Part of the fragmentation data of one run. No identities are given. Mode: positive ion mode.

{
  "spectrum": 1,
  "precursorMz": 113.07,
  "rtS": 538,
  "peak_list": [[113.0599, 10], [113.0713, 42], [113.0838, 10], [113.0904, 63], [113.1075, 100]]
}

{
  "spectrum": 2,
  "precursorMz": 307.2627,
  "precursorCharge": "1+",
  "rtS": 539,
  "peak_list": [[105.0703, 10], [107.0858, 27], [109.0651, 5], [109.1014, 100], [111.0809, 5], [117.0701, 6], [119.0857, 17], [121.1013, 38], [123.0808, 6], [123.1169, 57], [131.0855, 24], [133.1012, 14], [135.1168, 35], [137.0962, 8], [137.1324, 27], [145.1011, 17], [147.1169, 14], [149.0960, 9], [149.1324, 28], [151.1121, 5], [151.1480, 14], [159.1167, 24], [161.1324, 14], [163.1116, 13], [163.1480, 17], [173.1323, 29], [175.1481, 4], [177.1272, 13], [177.1634, 13], [179.1432, 5], [187.1479, 17], [191.1429, 9], [201.1637, 6], [219.2104, 8], [243.2104, 24], [261.2208, 25]]
}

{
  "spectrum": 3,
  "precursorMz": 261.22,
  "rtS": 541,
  "peak_list": [[105.0701, 8], [107.0858, 28], [109.1017, 12], [117.0697, 4], [119.0857, 13], [121.1014, 36], [123.1167, 3], [125.0960, 2], [131.0857, 18], [133.0920, 2], [133.1007, 15], [135.0807, 2], [135.1168, 22], [145.1015, 17], [147.1164, 13], [149.0232, 18], [149.1323, 20], [159.1163, 16], [161.1321, 12], [163.1480, 23], [173.1324, 16], [175.1480, 7], [177.1639, 10], [187.1486, 12], [201.1629, 3], [217.1949, 7], [243.2103, 73], [261.2213, 100]]
}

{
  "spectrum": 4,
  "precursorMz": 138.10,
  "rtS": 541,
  "peak_list": [[109.0763, 1], [111.0919, 8], [120.0557, 2], [121.0762, 33], [138.1024, 100]]
}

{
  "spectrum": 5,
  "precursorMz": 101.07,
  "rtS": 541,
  "peak_list": [[101.0349, 62], [101.0714, 100], [101.0793, 16], [101.1077, 49]]
}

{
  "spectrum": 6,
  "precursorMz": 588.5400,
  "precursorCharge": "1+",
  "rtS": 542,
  "peak_list": [[109.1013, 4], [121.1010, 1], [123.1171, 2], [133.1017, 1], [135.1167, 4], [149.1331, 1], [161.1323, 1], [177.1638, 1], [243.2126, 1], [261.2217, 2], [304.2631, 100], [306.2788, 29], [308.2928, 6], [310.3103, 14], [311.2952, 1], [322.2733, 2], [324.2889, 1], [570.4999, 1]]
}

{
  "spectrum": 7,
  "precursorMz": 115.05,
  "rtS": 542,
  "peak_list": [[103.9075, 6], [115.0501, 100]]
}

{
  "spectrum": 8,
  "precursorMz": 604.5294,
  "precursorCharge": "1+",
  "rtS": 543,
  "peak_list": [[105.0702, 15], [107.0859, 34], [109.1014, 100], [119.0857, 19], [121.1014, 53], [123.0806, 10], [123.1169, 53], [131.0855, 27], [133.1012, 26], [135.1168, 55], [137.1324, 46], [145.1010, 24], [147.1167, 25], [149.0961, 17], [149.1325, 42], [151.1118, 10], [151.1479, 27], [159.1166, 40], [161.1322, 35], [163.1114, 23], [163.1480, 32], [165.1271, 11], [165.1636, 13], [173.1324, 46], [175.1480, 14], [177.1274, 25], [177.1636, 29], [179.1425, 10], [187.1480, 24], [191.1430, 15], [219.2109, 15], [233.2265, 10], [243.2104, 62], [245.2268, 11], [261.2207, 44], [307.2624, 27]]
}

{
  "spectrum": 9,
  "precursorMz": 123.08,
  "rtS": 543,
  "peak_list": [[123.0573, 3], [123.0794, 100], [123.0918, 63], [123.1170, 14]]
}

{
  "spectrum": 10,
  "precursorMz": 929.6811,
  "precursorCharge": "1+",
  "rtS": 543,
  "peak_list": [[107.0860, 1], [121.1012, 2], [133.1008, 1], [135.1168, 2], [317.2066, 1], [335.2188, 77], [375.2503, 4], [562.5659, 1], [584.3123, 1], [595.4707, 5], [617.4494, 2], [651.4584, 100], [929.6827, 96]]
}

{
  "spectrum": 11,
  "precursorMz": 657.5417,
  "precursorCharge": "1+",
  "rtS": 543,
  "peak_list": [[169.8926, 1], [347.2540, 13], [375.2871, 21], [657.5420, 100]]
}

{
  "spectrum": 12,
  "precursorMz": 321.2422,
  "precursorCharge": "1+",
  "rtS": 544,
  "peak_list": [[105.0700, 5], [107.0858, 8], [109.1013, 10], [111.0805, 6], [113.0962, 6], [119.0858, 13], [121.0651, 5], [121.1013, 10], [123.0804, 11], [125.0962, 8], [131.0854, 5], [133.1012, 9], [135.0803, 6], [135.1171, 7], [137.0960, 12], [145.1010, 13], [147.0802, 9], [147.1166, 6], [149.0962, 15], [151.1116, 100], [159.1166, 12], [161.0960, 9], [163.1116, 35], [165.1273, 28], [169.1011, 5], [177.1272, 22], [187.1118, 7], [191.1425, 7], [193.1226, 7], [205.1223, 7], [207.1374, 7], [229.1944, 6], [247.2044, 8], [257.1893, 8], [275.2003, 45], [321.2419, 12]]
}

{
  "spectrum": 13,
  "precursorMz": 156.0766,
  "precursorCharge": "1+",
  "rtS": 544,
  "peak_list": [[110.0395, 2], [110.0716, 100], [112.0510, 3], [112.0866, 3], [114.0661, 20], [139.0740, 25], [139.1230, 4], [156.0795, 15]]
}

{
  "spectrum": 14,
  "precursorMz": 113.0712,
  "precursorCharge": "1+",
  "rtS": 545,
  "peak_list": [[113.0598, 11], [113.0712, 56], [113.0905, 79], [113.1075, 100]]
}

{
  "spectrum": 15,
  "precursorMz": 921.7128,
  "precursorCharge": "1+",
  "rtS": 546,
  "peak_list": [[109.0597, 2], [181.9417, 2], [317.2079, 3], [319.2224, 4], [345.2377, 13], [347.2556, 4], [481.4493, 2], [597.4504, 14], [599.4667, 22], [641.4751, 39], [643.4911, 9], [838.2872, 2], [921.7122, 100]]
}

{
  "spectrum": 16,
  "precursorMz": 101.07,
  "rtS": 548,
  "peak_list": [[101.0350, 72], [101.0714, 100], [101.0793, 23], [101.1077, 45]]
}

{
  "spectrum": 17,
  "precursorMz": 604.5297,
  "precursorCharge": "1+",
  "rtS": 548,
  "peak_list": [[105.0700, 11], [107.0859, 62], [109.1015, 42], [117.0702, 6], [119.0856, 34], [121.1014, 100], [123.1169, 30], [131.0855, 11], [133.1010, 52], [135.1169, 100], [145.1010, 24], [147.1169, 35], [149.0962, 11], [149.1326, 82], [151.1484, 10], [159.1171, 55], [161.1329, 54], [163.1116, 22], [163.1482, 32], [171.1165, 11], [173.1323, 46], [175.1477, 11], [177.1278, 21], [177.1627, 6], [185.1328, 11], [187.1483, 10], [189.1624, 6], [189.2235, 6], [191.1438, 7], [199.1483, 12], [217.1947, 7], [243.2107, 12], [245.2272, 10], [259.2061, 22], [261.2198, 9], [305.2475, 34]]
}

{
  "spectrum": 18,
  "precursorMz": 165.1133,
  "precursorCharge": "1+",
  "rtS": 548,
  "peak_list": [[103.9123, 1], [107.0606, 8], [107.0860, 1], [109.0652, 1], [109.0763, 2], [109.1013, 3], [110.0719, 4], [111.0795, 5], [111.0919, 12], [119.0864, 4], [121.0765, 3], [121.1012, 1], [122.0715, 15], [123.0670, 10], [123.0917, 15], [123.1170, 2], [124.0509, 3], [124.0871, 58], [125.0952, 10], [136.0872, 1], [137.0600, 5], [137.0956, 4], [138.1028, 8], [147.0803, 4], [147.1172, 2], [148.0867, 33], [165.1136, 100]]
}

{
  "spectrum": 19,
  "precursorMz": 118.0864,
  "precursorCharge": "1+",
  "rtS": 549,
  "peak_list": [[100.1124, 13], [118.0864, 100]]
}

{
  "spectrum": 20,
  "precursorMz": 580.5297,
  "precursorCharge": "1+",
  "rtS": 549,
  "peak_list": [[107.0859, 14], [109.1014, 26], [111.0806, 9], [111.1171, 13], [115.0754, 2], [119.0857, 4], [121.1013, 33], [123.1168, 24], [125.0961, 8], [125.1323, 7], [129.0909, 2], [133.1010, 5], [135.1168, 45], [137.1324, 15], [139.1116, 9], [139.1482, 2], [143.1064, 4], [147.1169, 2], [149.1324, 37], [151.1482, 2], [153.1274, 8], [153.1635, 2], [161.1324, 5], [163.1478, 26], [167.1431, 6], [177.1634, 8], [181.1584, 4], [185.1547, 2], [195.2113, 2], [219.2105, 100], [237.2209, 73], [245.2260, 6], [263.2365, 6], [283.2620, 17], [447.3442, 4], [499.4489, 4]]
}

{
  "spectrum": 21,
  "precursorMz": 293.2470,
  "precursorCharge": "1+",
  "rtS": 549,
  "peak_list": [[105.0700, 7], [107.0858, 24], [109.0646, 3], [109.1014, 100], [115.0759, 3], [119.0856, 9], [121.1013, 29], [123.0807, 4], [123.1169, 56], [131.0859, 17], [133.1011, 10], [135.1170, 30], [137.0958, 2], [137.1324, 27], [145.1009, 13], [147.1169, 13], [149.0960, 4], [149.1322, 22], [151.1117, 3], [151.1481, 7], [159.1163, 15], [161.1327, 13], [163.1118, 12], [163.1481, 16], [165.1272, 3], [165.1639, 3], [173.1325, 27], [175.1476, 3], [177.1276, 11], [177.1640, 12], [187.1477, 14], [191.1431, 7], [201.1627, 3], [243.2110, 15], [261.2215, 14], [293.2467, 10]]
}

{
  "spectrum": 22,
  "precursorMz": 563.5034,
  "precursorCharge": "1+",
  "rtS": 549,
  "peak_list": [[105.0700, 5], [107.0859, 22], [107.1352, 3], [109.1011, 36], [111.0805, 8], [111.1174, 18], [113.0948, 4], [121.1014, 46], [123.1171, 30], [125.0960, 6], [135.1167, 61], [137.1323, 25], [139.1115, 7], [149.1327, 47], [151.1476, 5], [163.1477, 22], [175.1482, 6], [195.0987, 10], [219.2105, 100], [237.1710, 5], [237.2211, 62], [243.9354, 5], [263.8243, 4], [282.2776, 6], [283.2630, 7], [499.4432, 7]]
}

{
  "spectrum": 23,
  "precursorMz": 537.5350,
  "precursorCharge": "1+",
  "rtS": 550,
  "peak_list": [[281.2948, 22], [282.2788, 100], [299.3052, 14]]
}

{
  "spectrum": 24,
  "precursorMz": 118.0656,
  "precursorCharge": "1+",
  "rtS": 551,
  "peak_list": [[100.1126, 100], [118.0655, 80]]
}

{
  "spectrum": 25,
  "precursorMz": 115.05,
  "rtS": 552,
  "peak_list": [[115.0503, 74], [115.0758, 30], [115.0868, 39], [115.0951, 100], [115.1233, 34]]
}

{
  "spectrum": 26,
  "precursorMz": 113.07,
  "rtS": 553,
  "peak_list": [[107.9702, 3], [113.0713, 100]]
}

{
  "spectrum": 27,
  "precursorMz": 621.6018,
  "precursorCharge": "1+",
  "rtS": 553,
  "peak_list": [[209.0588, 2], [211.0938, 11], [281.2944, 39], [282.2788, 100], [299.3049, 38]]
}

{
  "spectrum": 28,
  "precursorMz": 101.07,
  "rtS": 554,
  "peak_list": [[101.0350, 66], [101.0714, 100], [101.0793, 20], [101.1077, 36]]
}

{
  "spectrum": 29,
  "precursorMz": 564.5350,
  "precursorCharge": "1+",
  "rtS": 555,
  "peak_list": [[282.2789, 100], [283.2625, 5], [300.2893, 14], [308.2943, 47], [309.2777, 2], [326.3048, 6]]
}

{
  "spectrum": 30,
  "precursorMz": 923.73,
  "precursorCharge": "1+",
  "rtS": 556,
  "peak_list": [[179.8166, 1], [319.2241, 8], [345.2383, 1], [347.2556, 17], [349.8426, 1], [597.4548, 2], [599.4641, 27], [601.4777, 1], [641.4759, 1], [643.4905, 35], [645.5078, 1], [848.3755, 1], [923.7296, 100]]
}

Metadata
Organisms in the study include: Homo sapiens, Felis catus
Instrument: qExactive
Run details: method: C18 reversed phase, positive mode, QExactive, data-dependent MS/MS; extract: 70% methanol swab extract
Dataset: Fermentation Festival Samples GNPS
Tags: Fermentation
